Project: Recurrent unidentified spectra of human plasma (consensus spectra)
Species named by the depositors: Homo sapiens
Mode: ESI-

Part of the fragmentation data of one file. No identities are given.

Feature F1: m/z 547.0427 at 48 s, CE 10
167.022 2
357.031 100
358.034 9
379.013 8
547.041 13

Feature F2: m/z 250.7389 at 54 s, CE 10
78.918 1
80.916 1
89.024 2
125.873 1
168.024 1
183.015 1
213.889 1
250.738 100

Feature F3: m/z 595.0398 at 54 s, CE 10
427.010 100
428.013 10

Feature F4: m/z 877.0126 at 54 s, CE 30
111.007 11
191.019 42
344.981 10
404.976 7
432.935 7
448.993 17
450.945 10
470.974 12
492.955 100
493.959 8

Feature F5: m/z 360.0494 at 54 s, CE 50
78.919 5
80.917 100
116.072 8

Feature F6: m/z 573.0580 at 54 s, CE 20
111.008 3
167.020 3
191.019 100
192.022 5
196.993 2
301.004 4
381.030 11
404.014 3
405.028 51
406.032 6

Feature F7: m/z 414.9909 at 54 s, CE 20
167.021 100
168.024 2
183.016 9
224.980 32
357.031 62
358.034 5
379.013 6

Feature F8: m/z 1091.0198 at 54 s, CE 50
111.008 23
240.970 47
322.973 45
350.968 27
362.966 100
372.950 79
388.945 19
406.955 36
414.961 17
454.953 21

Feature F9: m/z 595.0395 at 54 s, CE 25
111.008 5
167.020 2
191.019 100
192.022 5
234.983 3
322.999 16
346.999 3
409.000 8
427.010 58
428.013 6

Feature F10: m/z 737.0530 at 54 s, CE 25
167.021 48
357.031 64
358.033 5
379.013 11
400.995 100
401.998 8

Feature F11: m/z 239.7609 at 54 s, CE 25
158.847 6
160.842 100
239.760 9

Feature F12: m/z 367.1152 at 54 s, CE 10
94.924 1
144.967 1
160.842 7
183.015 2
198.924 1
219.951 2
255.928 1
309.983 1
320.914 1
367.114 100

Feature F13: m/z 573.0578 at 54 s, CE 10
191.019 6
381.029 12
404.014 2
405.028 100
406.032 11

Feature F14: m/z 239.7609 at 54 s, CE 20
158.847 6
160.842 100
239.760 28

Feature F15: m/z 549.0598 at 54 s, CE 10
191.019 3
357.031 3
358.033 3
381.029 100
382.033 11

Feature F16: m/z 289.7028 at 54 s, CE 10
87.008 1
92.928 1
94.925 1
160.841 2
162.838 5
208.786 21
209.786 1
210.783 3
220.871 1
289.702 100

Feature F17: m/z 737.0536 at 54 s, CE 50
96.020 2
124.015 4
167.021 100
168.024 4
189.002 4
237.995 4
253.990 35
308.012 3
400.995 11

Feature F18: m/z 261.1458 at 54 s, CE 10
144.869 1
261.145 100

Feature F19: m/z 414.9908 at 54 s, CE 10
167.021 15
183.015 6
224.979 32
357.031 100
358.034 10
379.013 20
414.988 11

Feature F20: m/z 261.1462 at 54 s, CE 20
83.050 3
144.870 2
179.909 1
243.135 2
261.145 100

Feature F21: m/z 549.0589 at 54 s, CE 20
167.020 20
168.024 3
191.019 65
192.022 4
357.031 13
358.034 16
359.036 7
363.020 5
381.029 100
382.033 12

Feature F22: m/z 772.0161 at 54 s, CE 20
199.940 6
257.982 22
323.979 10
331.946 14
367.968 8
391.967 11
411.958 44
412.963 8
435.957 100
436.960 12

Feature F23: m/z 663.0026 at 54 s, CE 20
111.008 7
191.019 100
192.022 4
448.992 8
470.974 6

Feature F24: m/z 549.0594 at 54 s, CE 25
111.008 7
167.020 37
168.024 5
191.019 100
192.022 5
357.031 6
358.034 6
363.019 4
381.029 43
382.032 4

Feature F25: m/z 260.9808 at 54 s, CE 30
78.919 6
80.917 100

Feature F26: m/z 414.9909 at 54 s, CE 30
167.021 100
168.024 4
183.016 5
224.979 3

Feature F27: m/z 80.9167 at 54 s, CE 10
79.957 2
80.916 100
80.974 1

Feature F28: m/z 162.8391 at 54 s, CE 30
125.873 1
162.839 100

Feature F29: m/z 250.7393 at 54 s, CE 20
78.919 11
80.917 9
89.024 3
125.873 5
127.870 2
168.024 1
177.860 1
178.858 1
250.739 100

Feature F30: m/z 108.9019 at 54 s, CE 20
61.988 100
81.034 2
108.902 42

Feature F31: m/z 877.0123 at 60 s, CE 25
111.007 7
191.018 39
403.020 3
448.992 12
470.973 6
492.955 100
493.959 8
580.971 5
684.982 19
685.986 3

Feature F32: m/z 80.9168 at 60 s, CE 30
79.957 2
80.917 100

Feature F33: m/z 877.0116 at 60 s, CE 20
111.007 4
191.018 32
448.992 5
492.955 65
493.959 5
580.972 9
684.982 100
685.985 13

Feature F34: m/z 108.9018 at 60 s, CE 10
61.988 67
108.901 100

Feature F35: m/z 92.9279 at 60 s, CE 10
92.025 2
92.928 100
93.034 3

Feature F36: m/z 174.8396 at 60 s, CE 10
117.019 1
131.082 1
157.062 1
174.839 100

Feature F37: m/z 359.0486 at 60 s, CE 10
111.008 2
191.019 100
192.023 5

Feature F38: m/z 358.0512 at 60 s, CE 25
78.919 100
138.092 2
158.082 34
159.086 2
167.021 4
234.134 2
278.124 2

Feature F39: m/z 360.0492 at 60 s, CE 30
78.919 9
80.917 100
96.082 4
138.092 2
158.082 24
159.085 2

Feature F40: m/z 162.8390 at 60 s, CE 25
87.009 1
162.839 100

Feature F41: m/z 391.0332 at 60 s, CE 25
111.008 34
129.971 12
155.951 14
170.003 31
199.941 17
200.949 18
217.015 66
257.983 12
283.962 21
391.032 100

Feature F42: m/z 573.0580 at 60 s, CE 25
111.008 5
167.020 5
191.019 100
192.022 5
196.993 4
301.004 2
381.029 4
405.029 12

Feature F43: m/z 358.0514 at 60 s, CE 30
78.919 100
96.082 3
138.093 3
158.082 23
167.021 4

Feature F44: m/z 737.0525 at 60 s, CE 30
167.021 87
357.031 34
358.033 3
379.013 11
400.995 100
401.997 7

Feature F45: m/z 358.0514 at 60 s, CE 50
78.919 100
96.082 4
167.021 2
225.092 3

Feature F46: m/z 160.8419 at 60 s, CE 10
160.842 100

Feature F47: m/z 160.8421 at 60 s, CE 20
125.873 1
160.842 100

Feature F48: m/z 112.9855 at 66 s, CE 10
68.995 100
112.985 64

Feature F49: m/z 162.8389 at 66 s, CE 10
161.842 2
162.839 100

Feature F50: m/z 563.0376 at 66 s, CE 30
167.021 100
168.024 3
183.016 23
232.009 20
253.991 9
330.020 11
336.008 9
357.031 27
379.013 35
394.978 28

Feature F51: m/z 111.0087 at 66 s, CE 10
67.019 3
111.008 100

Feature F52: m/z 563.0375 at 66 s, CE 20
167.021 16
183.016 9
232.009 8
330.020 21
357.031 70
358.034 5
373.026 19
379.013 100
380.015 8
394.978 14

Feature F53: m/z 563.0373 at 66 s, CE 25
167.021 83
183.016 27
232.009 27
330.020 31
357.031 85
358.034 7
373.026 12
379.013 100
380.015 8
394.978 45

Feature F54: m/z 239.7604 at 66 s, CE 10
102.956 1
158.846 2
160.842 28
204.791 1
239.760 100

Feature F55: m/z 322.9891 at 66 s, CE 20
78.919 100
285.989 2

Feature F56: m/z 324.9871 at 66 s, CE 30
78.919 8
80.917 100
92.928 5

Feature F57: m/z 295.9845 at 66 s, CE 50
61.988 7
78.919 5
80.917 9
92.928 100
119.050 6
124.015 4
128.035 5
152.958 4
163.040 11
180.066 17

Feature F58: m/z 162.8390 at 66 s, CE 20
125.873 1
162.839 100

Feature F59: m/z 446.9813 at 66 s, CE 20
96.021 3
139.027 6
140.010 4
167.021 11
183.016 100
184.020 3
240.975 3
256.917 5
262.957 5
410.950 6

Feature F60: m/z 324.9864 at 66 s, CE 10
78.919 8
80.916 100
266.803 3
324.985 25
